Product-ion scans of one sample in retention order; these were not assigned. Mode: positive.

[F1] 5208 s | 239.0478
  89.0482 / 23
  97.1313 / 13
  111.0341 / 18
  114.8979 / 15
  123.0643 / 21
  124.1533 / 29
  133.0375 / 83
  137.0498 / 43
  137.9318 / 45
  140.0150 / 20
  151.0438 / 35
  154.0754 / 12
  155.0963 / 17
  161.9248 / 11
  164.1995 / 27
  165.1300 / 22
  177.0950 / 16
  178.1096 / 41
  178.9727 / 1000
  179.9681 / 31
  181.1550 / 104
  193.1754 / 84
  195.0375 / 35
  196.0215 / 206
  196.9739 / 485
  203.1740 / 105
  212.1416 / 12
  221.1574 / 562

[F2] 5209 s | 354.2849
  102.9796 / 1000
  174.9910 / 616
  180.1541 / 16
  191.0454 / 17
  194.9208 / 19
  222.0988 / 25
  226.8347 / 32
  233.0870 / 16
  234.1837 / 24
  266.1887 / 18
  267.0490 / 53
  269.0942 / 55
  276.0822 / 16
  279.1418 / 18
  281.2231 / 20
  284.6957 / 29
  291.2618 / 42
  294.1652 / 51
  294.9846 / 40
  296.1808 / 36
  301.1666 / 18
  307.2853 / 26
  308.1168 / 33
  318.2279 / 44
  319.2243 / 24
  322.2472 / 17
  336.2327 / 235
  337.2422 / 377

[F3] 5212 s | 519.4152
  195.1481 / 103
  253.2741 / 49
  282.2342 / 46
  283.1689 / 66
  315.2489 / 49
  323.2570 / 61
  324.1696 / 53
  329.2822 / 54
  349.2040 / 47
  377.2874 / 99
  391.4630 / 61
  393.3057 / 54
  405.3145 / 49
  425.3842 / 101
  437.2006 / 75
  445.2401 / 97
  453.5132 / 56
  456.7632 / 52
  457.4311 / 53
  459.2999 / 495
  460.1243 / 57
  461.3002 / 312
  463.6598 / 50
  473.4872 / 102
  484.4244 / 46
  501.5520 / 1000
  503.3392 / 62
  510.8998 / 80

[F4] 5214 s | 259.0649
  125.1271 / 100
  157.0220 / 162
  174.0817 / 198
  177.0956 / 42
  187.1827 / 36
  196.0363 / 47
  199.2307 / 167
  202.2587 / 32
  215.2118 / 33
  217.1819 / 437
  218.1227 / 105
  241.0426 / 1000
  242.2784 / 299

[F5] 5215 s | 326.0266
  128.0753 / 23
  136.9759 / 23
  140.1742 / 24
  148.9954 / 18
  151.0991 / 50
  152.0823 / 20
  183.0383 / 62
  191.2091 / 26
  206.1725 / 20
  209.1548 / 47
  238.2346 / 27
  251.2324 / 27
  255.1448 / 23
  262.3098 / 19
  265.9845 / 1000
  267.0202 / 313
  268.3020 / 64
  269.2452 / 46
  271.2595 / 64
  281.3177 / 39
  283.0441 / 59
  284.9926 / 37
  290.3006 / 83
  291.2935 / 37
  294.1170 / 32
  307.3018 / 141
  308.3707 / 527
  309.3514 / 102

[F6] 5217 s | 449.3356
  141.1700 / 282
  142.1472 / 213
  177.1507 / 73
  197.0829 / 64
  259.2305 / 72
  267.1348 / 62
  279.1796 / 61
  289.1959 / 80
  290.1656 / 340
  291.2596 / 382
  293.1411 / 66
  295.2527 / 87
  308.3202 / 92
  309.2153 / 98
  319.1979 / 71
  329.2008 / 74
  361.4217 / 98
  367.2292 / 77
  377.4529 / 72
  389.2939 / 325
  390.6700 / 62
  391.3053 / 316
  405.4146 / 58
  407.4091 / 59
  413.4349 / 105
  421.5183 / 69
  431.4453 / 1000
  432.3272 / 232

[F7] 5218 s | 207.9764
  90.0121 / 14
  98.0957 / 20
  149.1061 / 16
  166.0867 / 52
  190.1570 / 17
  207.9762 / 1000

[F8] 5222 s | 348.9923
  132.1594 / 365
  161.0898 / 396
  288.9820 / 1000
  331.2669 / 632

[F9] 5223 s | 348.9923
  123.0280 / 217
  151.0839 / 127
  177.1141 / 61
  177.9738 / 74
  179.0562 / 59
  191.2430 / 96
  201.1284 / 56
  217.0074 / 96
  219.1542 / 126
  227.1104 / 61
  228.7628 / 49
  233.2292 / 51
  267.0996 / 148
  273.1172 / 47
  275.2824 / 54
  279.1848 / 59
  287.9225 / 74
  289.2584 / 319
  291.2390 / 195
  293.3009 / 71
  303.1959 / 96
  305.2388 / 215
  306.9079 / 55
  313.3262 / 330
  322.0895 / 48
  331.2983 / 1000
  332.2594 / 90
  340.3622 / 122

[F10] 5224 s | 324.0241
  80.0525 / 48
  83.0430 / 40
  123.0305 / 50
  140.0738 / 35
  153.0700 / 32
  167.0867 / 33
  181.0665 / 104
  203.1607 / 44
  226.2598 / 77
  238.2923 / 37
  239.0782 / 92
  243.0078 / 47
  246.2007 / 49
  249.1803 / 37
  254.1646 / 39
  260.9814 / 88
  262.3133 / 71
  264.0818 / 1000
  265.0386 / 586
  266.0482 / 155
  268.1894 / 43
  281.0929 / 49
  282.0482 / 36
  288.2171 / 133
  301.1847 / 41
  305.2758 / 282
  306.3483 / 806
  307.3314 / 261

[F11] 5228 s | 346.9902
  101.1295 / 102
  108.0084 / 166
  109.1048 / 65
  137.1178 / 112
  163.0488 / 83
  177.1768 / 122
  187.0038 / 228
  191.1517 / 81
  192.9749 / 70
  203.0850 / 106
  229.1362 / 58
  235.1987 / 132
  245.1992 / 153
  255.1474 / 76
  265.0394 / 107
  275.1508 / 105
  287.0885 / 353
  289.2984 / 256
  290.2738 / 77
  291.2512 / 135
  297.1903 / 130
  301.2839 / 142
  303.2514 / 102
  305.0481 / 300
  328.3117 / 159
  329.3281 / 1000
  330.2510 / 275
  337.9566 / 112

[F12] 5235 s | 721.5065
  184.0854 / 771
  185.0304 / 67
  395.3431 / 62
  435.3775 / 88
  443.2573 / 63
  449.4935 / 102
  549.5456 / 173
  557.4277 / 65
  567.7748 / 89
  576.5132 / 69
  581.4177 / 105
  583.1562 / 69
  595.4331 / 98
  597.4803 / 92
  602.7034 / 65
  637.1805 / 79
  638.0280 / 82
  639.5502 / 312
  647.6550 / 79
  654.1868 / 84
  657.6824 / 111
  661.5355 / 1000
  662.5052 / 77
  663.4783 / 107
  685.6293 / 66
  702.6293 / 135
  703.7513 / 570
  704.8102 / 304

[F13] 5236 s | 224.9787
  98.1219 / 18
  101.0717 / 14
  107.1463 / 18
  112.9599 / 19
  123.0713 / 91
  125.0286 / 30
  133.0249 / 19
  137.0779 / 64
  143.0395 / 26
  149.1178 / 14
  150.1076 / 18
  151.1346 / 140
  152.9028 / 21
  155.1841 / 15
  165.1113 / 96
  166.1953 / 56
  169.1926 / 18
  175.1000 / 14
  179.1612 / 210
  181.1932 / 48
  182.1188 / 164
  183.1726 / 147
  184.0583 / 201
  189.2446 / 59
  193.1863 / 49
  197.1248 / 65
  207.0876 / 1000
  208.1407 / 77

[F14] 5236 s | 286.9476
  97.0045 / 28
  104.9052 / 24
  104.9254 / 23
  104.9921 / 1000
  119.1511 / 31
  128.0403 / 26
  134.9964 / 23
  160.9766 / 41
  177.0676 / 381
  201.0050 / 25
  224.9666 / 47
  238.7818 / 22
  253.2539 / 21

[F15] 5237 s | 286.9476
  104.9224 / 1000
  119.1301 / 43
  137.0605 / 57
  139.0549 / 25
  147.1794 / 27
  164.0155 / 62
  167.1674 / 25
  177.1202 / 269
  180.0437 / 26
  187.0213 / 25
  197.1044 / 62
  205.0663 / 158
  213.2310 / 89
  217.1995 / 20
  224.1991 / 27
  225.0685 / 22
  227.2592 / 131
  229.1566 / 82
  233.1880 / 20
  234.1868 / 33
  242.2378 / 97
  244.1911 / 30
  245.0979 / 141
  251.2238 / 63
  259.2379 / 38
  268.1803 / 24
  269.2595 / 569
  270.1431 / 63

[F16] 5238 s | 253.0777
  97.0405 / 21
  99.1030 / 36
  107.8465 / 27
  111.0129 / 24
  113.0721 / 53
  123.1012 / 56
  126.1683 / 23
  131.0695 / 23
  137.1001 / 65
  139.0880 / 55
  150.8676 / 68
  153.0881 / 40
  159.1223 / 26
  169.0435 / 150
  175.0583 / 67
  177.1598 / 24
  178.2011 / 47
  179.1286 / 38
  189.8062 / 26
  193.0445 / 638
  194.1648 / 46
  195.1053 / 199
  196.1314 / 85
  197.0212 / 61
  207.2365 / 132
  211.0493 / 1000
  212.1692 / 18
  235.1617 / 910

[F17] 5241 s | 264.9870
  205.9732 / 11
  221.9927 / 44
  222.9769 / 1000
  223.9782 / 761
  224.9790 / 225
  247.2441 / 11
  264.9871 / 813

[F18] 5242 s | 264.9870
  109.0916 / 30
  123.0985 / 33
  127.1468 / 35
  137.0628 / 44
  141.0717 / 28
  165.1301 / 61
  177.1195 / 57
  181.1007 / 29
  182.0919 / 35
  183.0216 / 52
  191.0645 / 40
  193.2331 / 42
  195.2421 / 28
  201.1776 / 73
  205.1188 / 98
  206.0515 / 66
  207.0580 / 38
  208.1806 / 42
  209.0547 / 48
  219.1288 / 147
  221.1874 / 48
  223.0271 / 168
  223.9472 / 38
  229.2833 / 65
  242.0381 / 32
  246.2177 / 86
  247.2383 / 1000
  248.2316 / 61

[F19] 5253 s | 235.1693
  105.0859 / 14
  123.1630 / 34
  134.9924 / 10
  151.1123 / 41
  161.0507 / 30
  167.1648 / 12
  176.1442 / 39
  177.1239 / 63
  178.1920 / 14
  179.1070 / 150
  180.1813 / 44
  191.1877 / 67
  192.2041 / 28
  193.0702 / 1000
  193.9847 / 12
  199.2313 / 86
  205.2464 / 24
  206.2597 / 41
  217.1968 / 632

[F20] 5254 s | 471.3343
  123.1600 / 89
  165.0599 / 115
  172.0620 / 344
  223.2303 / 95
  225.2300 / 91
  267.1702 / 115
  271.3166 / 269
  287.0207 / 98
  330.2165 / 186
  331.2924 / 163
  339.3090 / 170
  347.2227 / 106
  351.2755 / 173
  371.3409 / 97
  383.2023 / 128
  386.2706 / 164
  387.2733 / 165
  389.1448 / 161
  397.3658 / 212
  411.2800 / 266
  412.2029 / 160
  413.2756 / 291
  426.5253 / 106
  427.3459 / 120
  429.1520 / 90
  435.4873 / 165
  453.2959 / 1000
  454.3778 / 294

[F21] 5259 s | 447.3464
  84.9985 / 202
  99.0211 / 183
  141.0608 / 778
  148.9129 / 72
  167.0131 / 16
  287.8558 / 41
  289.0962 / 1000
  307.1677 / 331
  387.2118 / 16
  389.1458 / 18
  429.4162 / 31
  430.4416 / 14
  431.2037 / 22

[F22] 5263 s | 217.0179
  110.9745 / 63
  128.9472 / 133
  133.0810 / 36
  155.0701 / 1000
  157.1236 / 972
  157.9384 / 245
  159.0383 / 127
  170.9503 / 62
  173.1221 / 834
  175.1177 / 154
  181.0206 / 120
  189.1628 / 103
  199.0982 / 653

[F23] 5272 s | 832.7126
  184.0321 / 1000
  185.0296 / 46
  341.0676 / 42
  355.0197 / 78
  355.9907 / 74
  425.2521 / 23
  503.0616 / 26
  533.4302 / 22
  548.4163 / 21
  561.5857 / 27
  608.3516 / 25
  633.7378 / 28
  670.9947 / 40
  688.6376 / 23
  691.7981 / 47
  716.7378 / 21
  721.5696 / 29
  727.2460 / 30
  744.4811 / 25
  747.7014 / 35
  756.5321 / 32
  772.6877 / 49
  773.6561 / 158
  787.9353 / 33
  790.0640 / 43
  814.8989 / 158
  815.7781 / 176
  823.9340 / 39

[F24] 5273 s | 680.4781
  221.1811 / 84
  325.3474 / 97
  410.8237 / 137
  437.4191 / 139
  460.3588 / 110
  507.4415 / 87
  525.5833 / 131
  542.4556 / 144
  568.4052 / 85
  585.7102 / 92
  595.6096 / 118
  598.3207 / 173
  603.8165 / 219
  605.3832 / 104
  607.0809 / 141
  617.5835 / 106
  620.4686 / 572
  622.5872 / 444
  623.2109 / 165
  624.5720 / 496
  634.9042 / 176
  636.5433 / 143
  645.2798 / 313
  650.8931 / 90
  660.5815 / 91
  662.5724 / 1000
  663.6453 / 449
  671.9952 / 309

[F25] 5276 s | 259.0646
  95.0446 / 35
  112.9900 / 111
  131.1614 / 55
  135.0839 / 81
  147.1703 / 74
  155.0855 / 144
  156.1668 / 60
  156.9979 / 273
  159.1568 / 174
  171.1464 / 78
  173.9797 / 187
  177.1595 / 77
  184.9589 / 122
  186.1831 / 68
  197.2014 / 87
  199.0846 / 202
  203.1788 / 118
  215.1214 / 159
  216.1510 / 67
  217.0763 / 673
  217.8759 / 293
  223.2107 / 67
  229.7677 / 157
  231.1627 / 117
  241.1763 / 1000
  242.2767 / 135
  243.0394 / 36

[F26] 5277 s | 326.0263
  110.0937 / 28
  124.0437 / 78
  137.0363 / 32
  139.1405 / 45
  170.0670 / 25
  183.0869 / 49
  196.0813 / 27
  198.0978 / 26
  212.9549 / 25
  219.2627 / 26
  238.0114 / 53
  244.0838 / 52
  244.9615 / 36
  251.2074 / 49
  252.1832 / 56
  263.2691 / 45
  265.9585 / 1000
  266.9642 / 533
  268.1474 / 138
  269.0054 / 25
  280.1523 / 116
  282.0993 / 75
  284.2382 / 49
  290.2612 / 57
  295.8278 / 25
  307.3548 / 253
  308.2714 / 459
  309.1964 / 257

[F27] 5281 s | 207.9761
  94.8559 / 14
  138.1125 / 15
  151.1245 / 15
  166.0873 / 39
  190.1216 / 22
  190.1592 / 17
  207.9763 / 1000

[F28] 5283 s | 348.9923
  104.9918 / 1000
  147.1291 / 814
  232.0102 / 765
  237.8054 / 694
  238.1570 / 856
  254.8780 / 823
  267.8416 / 755
  306.2822 / 664
  323.1461 / 860

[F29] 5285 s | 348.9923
  111.0534 / 69
  163.2073 / 96
  167.1276 / 90
  169.0989 / 91
  177.1758 / 90
  181.1634 / 94
  195.1776 / 55
  204.1082 / 46
  205.1254 / 46
  217.2607 / 52
  229.1069 / 34
  235.2685 / 107
  241.1903 / 57
  247.2438 / 89
  249.1815 / 34
  251.2489 / 49
  261.2466 / 55
  267.0445 / 160
  289.1879 / 248
  291.2053 / 77
  293.3123 / 59
  294.0579 / 38
  305.0959 / 58
  306.0965 / 64
  307.1209 / 98
  319.2073 / 47
  331.2821 / 1000
  340.8802 / 41

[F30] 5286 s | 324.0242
  120.8912 / 73
  139.1725 / 73
  152.0754 / 62
  164.0798 / 74
  167.9931 / 48
  176.1556 / 46
  177.1784 / 66
  180.0475 / 150
  191.1158 / 44
  197.1641 / 47
  198.0743 / 43
  222.2236 / 44
  238.9270 / 94
  250.2342 / 113
  252.2301 / 66
  261.3196 / 46
  262.1649 / 83
  264.0606 / 1000
  265.0252 / 757
  266.0800 / 193
  279.2500 / 44
  281.2070 / 65
  282.2616 / 58
  283.1604 / 52
  288.2705 / 107
  296.3590 / 160
  306.2408 / 813
  307.1522 / 227

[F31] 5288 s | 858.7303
  183.9863 / 1000
  185.0297 / 37
  196.1870 / 19
  385.3353 / 17
  413.0026 / 18
  463.4694 / 19
  532.5854 / 17
  573.7050 / 39
  574.4645 / 47
  601.8549 / 99
  631.8620 / 22
  675.7319 / 28
  695.3812 / 30
  717.7645 / 16
  740.6909 / 35
  763.1985 / 20
  771.7429 / 18
  773.3177 / 33
  798.8469 / 67
  799.7307 / 88
  800.9840 / 38
  813.1512 / 24
  813.7704 / 19
  816.3646 / 22
  823.0602 / 26
  840.0413 / 36
  840.8920 / 39
  841.7303 / 58

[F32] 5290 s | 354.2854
  103.0060 / 1000
  175.1510 / 451
  177.1126 / 30
  192.1382 / 24
  194.0211 / 23
  218.2733 / 14
  223.2261 / 29
  236.1273 / 14
  255.0932 / 30
  258.1398 / 15
  266.2627 / 28
  267.1049 / 14
  270.1110 / 22
  272.2052 / 16
  280.2415 / 29
  281.1413 / 18
  284.9365 / 32
  294.2346 / 45
  295.0793 / 50
  296.0204 / 18
  297.2329 / 37
  312.3878 / 21
  318.2309 / 32
  324.7949 / 16
  326.2821 / 29
  336.2562 / 300
  337.2643 / 342
  338.1517 / 15

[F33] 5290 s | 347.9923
  111.0994 / 837
  148.8549 / 928
  186.2299 / 1000
  192.9362 / 742
  221.8436 / 793
  232.8831 / 725
  237.7739 / 849
  276.0078 / 749
  282.2737 / 809

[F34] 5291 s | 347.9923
  123.0086 / 187
  149.1148 / 172
  185.1358 / 235
  186.8828 / 476
  196.1158 / 524
  206.8694 / 227
  228.2639 / 177
  248.2775 / 270
  259.1985 / 186
  262.9245 / 893
  264.3120 / 152
  270.2308 / 260
  273.0310 / 477
  274.7639 / 465
  288.1680 / 864
  289.0777 / 493
  290.2168 / 381
  301.3394 / 348
  303.9778 / 147
  307.2452 / 169
  309.8627 / 203
  311.3495 / 391
  312.2377 / 306
  313.1370 / 660
  329.2845 / 381
  330.2639 / 1000
  331.1449 / 990
  345.1997 / 217

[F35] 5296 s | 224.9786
  58.0521 / 29
  85.0975 / 17
  97.0967 / 19
  99.0202 / 20
  105.0984 / 16
  109.0633 / 66
  123.0873 / 23
  137.1366 / 51
  139.0294 / 44
  143.1784 / 18
  151.1413 / 90
  153.1396 / 55
  161.1694 / 31
  164.2003 / 59
  165.1397 / 163
  166.0038 / 53
  167.1352 / 72
  168.1223 / 68
  169.0716 / 37
  178.9639 / 209
  181.0396 / 59
  183.1185 / 225
  183.9751 / 113
  189.1248 / 120
  197.1192 / 86
  206.1052 / 19
  207.1506 / 1000
  209.1799 / 56

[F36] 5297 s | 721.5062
  184.0235 / 377
  465.3565 / 94
  475.3626 / 121
  531.7102 / 140
  535.3932 / 136
  539.4174 / 271
  561.6133 / 98
  577.6349 / 221
  579.5093 / 120
  580.6064 / 250
  597.6393 / 383
  606.6173 / 90
  636.7464 / 406
  638.7408 / 122
  639.6157 / 293
  645.7040 / 107
  646.9693 / 100
  647.6583 / 95
  659.7707 / 138
  661.1205 / 139
  661.7509 / 558
  663.9080 / 282
  685.5856 / 223
  691.2303 / 139
  702.7618 / 286
  703.8367 / 1000
  705.7167 / 169
  711.6281 / 97

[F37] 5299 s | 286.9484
  98.9835 / 18
  101.0017 / 20
  104.9920 / 1000
  159.1037 / 21
  177.0677 / 227
  183.8692 / 16
  183.8793 / 19
  198.7959 / 17
  204.9555 / 39
  205.0446 / 25
  261.7932 / 19

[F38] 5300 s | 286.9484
  104.9783 / 1000
  108.8881 / 35
  111.0567 / 35
  114.8907 / 35
  137.1354 / 186
  138.0073 / 52
  160.9372 / 86
  168.9378 / 42
  176.9718 / 412
  187.1241 / 30
  195.2063 / 91
  197.0897 / 140
  205.0685 / 307
  207.0452 / 58
  213.1468 / 50
  222.8790 / 37
  227.1039 / 352
  228.1498 / 56
  229.0956 / 167
  230.2010 / 52
  243.1660 / 37
  243.9967 / 144
  245.0992 / 223
  246.0215 / 48
  246.9824 / 47
  252.0145 / 46
  269.2432 / 774
  269.9230 / 53

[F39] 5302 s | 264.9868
  221.9927 / 41
  222.9768 / 1000
  223.9780 / 776
  224.9788 / 234
  247.2426 / 21
  247.9699 / 13
  248.9731 / 10
  264.9869 / 860

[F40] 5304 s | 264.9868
  111.0701 / 40
  123.1120 / 25
  124.9583 / 43
  126.1662 / 32
  137.0184 / 72
  156.1735 / 34
  163.1412 / 55
  166.1395 / 28
  173.1093 / 32
  177.2251 / 52
  178.1200 / 35
  179.1155 / 38
  181.0786 / 50
  191.0883 / 45
  193.2173 / 45
  195.0940 / 41
  203.1061 / 31
  205.1545 / 195
  206.0324 / 28
  207.1350 / 54
  209.1369 / 57
  221.1189 / 36
  223.1086 / 127
  228.1059 / 29
  229.2275 / 81
  237.2166 / 66
  247.1756 / 1000
  248.2718 / 56

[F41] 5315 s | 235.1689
  111.1013 / 12
  119.0803 / 47
  121.0987 / 40
  123.0636 / 113
  127.1333 / 40
  135.1230 / 41
  137.1776 / 15
  138.0018 / 12
  147.0870 / 44
  148.1910 / 34
  151.0899 / 23
  153.1160 / 11
  161.0256 / 11
  172.1372 / 32
  173.2072 / 40
  175.1708 / 168
  176.0428 / 75
  177.0591 / 39
  179.1721 / 110
  191.2406 / 64
  192.9927 / 1000
  199.0533 / 22
  200.1064 / 21
  217.1503 / 491

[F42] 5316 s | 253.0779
  111.1232 / 83
  113.0972 / 17
  123.0376 / 34
  147.1078 / 23
  148.9366 / 21
  150.9215 / 64
  153.0266 / 26
  155.1576 / 24
  164.2013 / 21
  169.0143 / 124
  177.1018 / 45
  179.1854 / 66
  189.1743 / 40
  192.9653 / 744
  194.0285 / 60
  195.1366 / 127
  196.0995 / 90
  197.1389 / 47
  207.2140 / 147
  209.1721 / 71
  210.2133 / 39
  211.0186 / 1000
  211.9854 / 24
  217.2092 / 34
  219.1958 / 17
  225.2822 / 61
  235.1932 / 728
  236.0879 / 105

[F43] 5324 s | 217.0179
  59.0547 / 227
  70.0711 / 21
  119.1619 / 25
  121.0334 / 25
  125.0046 / 38
  128.9949 / 121
  129.9860 / 49
  132.9787 / 45
  135.0716 / 56
  155.0862 / 801
  157.0423 / 1000
  159.9374 / 23
  163.0880 / 42
  170.1721 / 60
  172.9861 / 560
  175.1764 / 25
  176.1693 / 64
  181.0551 / 27
  183.0437 / 71
  189.1494 / 155
  199.0689 / 469
  207.1580 / 57

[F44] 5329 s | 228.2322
  110.0882 / 41
  112.9920 / 27
  114.0578 / 63
  123.0718 / 71
  128.0719 / 300
  130.0626 / 52
  137.0831 / 20
  140.0100 / 13
  154.1164 / 64
  155.1586 / 14
  156.9289 / 39
  168.1209 / 589
  169.1058 / 84
  170.1478 / 116
  179.0751 / 13
  181.9545 / 68
  186.0460 / 253
  187.9903 / 14
  192.2188 / 30
  193.2150 / 34
  210.1743 / 1000
  211.0955 / 296

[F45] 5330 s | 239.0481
  92.0851 / 13
  116.9679 / 270
  117.9712 / 106
  118.0717 / 14
  120.9739 / 25
  133.0853 / 22
  134.9803 / 15
  138.0004 / 620
  138.9845 / 51
  139.1113 / 17
  156.0111 / 54
  162.0006 / 293
  163.9670 / 17
  179.0269 / 1000
  180.0108 / 58
  180.9951 / 412
  181.0861 / 17
  182.1540 / 124
  186.0454 / 15
  193.1275 / 16
  195.0368 / 71
  196.0395 / 344
  196.1696 / 38
  197.0409 / 792
  221.1159 / 18
  221.1513 / 17
  221.2023 / 45
  222.1852 / 57

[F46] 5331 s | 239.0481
  89.1214 / 42
  109.0674 / 30
  111.0609 / 29
  122.9919 / 15
  125.1170 / 25
  133.1090 / 122
  137.1210 / 35
  138.0153 / 38
  146.9885 / 29
  151.1371 / 64
  153.1912 / 18
  153.8935 / 20
  156.1966 / 25
  163.1741 / 21
  164.0863 / 48
  177.2210 / 13
  178.9857 / 1000
  180.1512 / 52
  181.1125 / 54
  182.1495 / 153
  193.2149 / 127
  194.9723 / 62
  196.0512 / 192
  197.0335 / 544
  203.1575 / 52
  207.1267 / 27
  221.1421 / 562
  222.1566 / 166

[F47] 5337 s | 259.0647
  71.9637 / 32
  114.8789 / 41
  132.9790 / 214
  142.0212 / 79
  146.0401 / 57
  156.8173 / 58
  159.1376 / 75
  161.1465 / 162
  162.1079 / 125
  174.0702 / 109
  175.0087 / 265
  177.0862 / 190
  181.1643 / 47
  189.1409 / 67
  198.1423 / 48
  200.2074 / 56
  202.0890 / 255
  203.2119 / 166
  217.0952 / 680
  231.1358 / 154
  240.8900 / 1000
  242.0284 / 936
  247.1500 / 313

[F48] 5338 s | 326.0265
  109.0737 / 18
  127.0428 / 29
  167.0289 / 18
  177.0429 / 26
  180.0571 / 29
  193.0219 / 63
  207.1506 / 19
  211.1209 / 38
  220.1131 / 32
  235.2951 / 23
  238.1002 / 33
  244.1185 / 91
  245.2994 / 31
  251.2825 / 48
  264.1218 / 20
  265.1903 / 119
  266.0248 / 1000
  267.0456 / 428
  268.2746 / 90
  270.2839 / 18
  283.2868 / 38
  291.2200 / 65
  294.1913 / 37
  296.3363 / 22
  307.2057 / 110
  308.2624 / 348
  309.1962 / 120
  318.2599 / 19

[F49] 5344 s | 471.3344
  177.0787 / 99
  227.1738 / 86
  270.2817 / 152
  271.3117 / 215
  297.3146 / 103
  309.2674 / 127
  310.3719 / 116
  330.3557 / 285
  331.3423 / 175
  339.2999 / 413
  362.0508 / 101
  373.1668 / 98
  383.2957 / 180
  386.2475 / 186
  389.1901 / 272
  397.3808 / 240
  409.4691 / 100
  410.2703 / 93
  411.3534 / 369
  412.0061 / 93
  413.0434 / 366
  414.4286 / 109
  427.3812 / 158
  429.1842 / 84
  435.5274 / 132
  443.4439 / 84
  453.4395 / 1000
  454.3845 / 315

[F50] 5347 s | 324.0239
  81.0962 / 34
  137.1284 / 47
  140.0575 / 72
  170.0208 / 36
  180.0708 / 158
  182.1092 / 33
  192.1974 / 79
  197.1904 / 34
  203.2513 / 53
  204.1807 / 140
  210.1266 / 45
  212.1902 / 33
  235.2975 / 60
  239.0450 / 125
  245.2534 / 34
  251.1766 / 61
  263.2104 / 92
  264.1324 / 765
  265.0020 / 728
  265.9746 / 194
  267.0726 / 93
  281.1949 / 119
  282.1255 / 42
  283.1751 / 45
  287.8646 / 104
  289.2119 / 81
  305.3340 / 358
  306.3624 / 1000

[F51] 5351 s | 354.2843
  87.0752 / 15
  102.9923 / 1000
  123.1176 / 21
  138.8617 / 23
  164.9988 / 23
  175.0983 / 610
  181.0623 / 14
  209.1472 / 18
  222.1935 / 14
  236.1331 / 14
  238.1615 / 19
  242.2004 / 15
  267.0874 / 32
  269.0316 / 52
  272.0240 / 41
  276.2953 / 26
  280.3342 / 23
  285.0482 / 41
  286.9932 / 20
  292.1915 / 21
  292.9351 / 42
  294.1480 / 31
  295.0858 / 25
  296.1652 / 60
  297.2937 / 69
  310.2999 / 42
  336.2973 / 270
  337.3915 / 375

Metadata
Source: Homo sapiens
Acquired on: LTQ Orbitrap Velos
This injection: treatment: MERS-CoV delta16 mutant infection; time: 0 hours; material: Calu-3 2B4 cells; method: lipidomics, positive mode
Title: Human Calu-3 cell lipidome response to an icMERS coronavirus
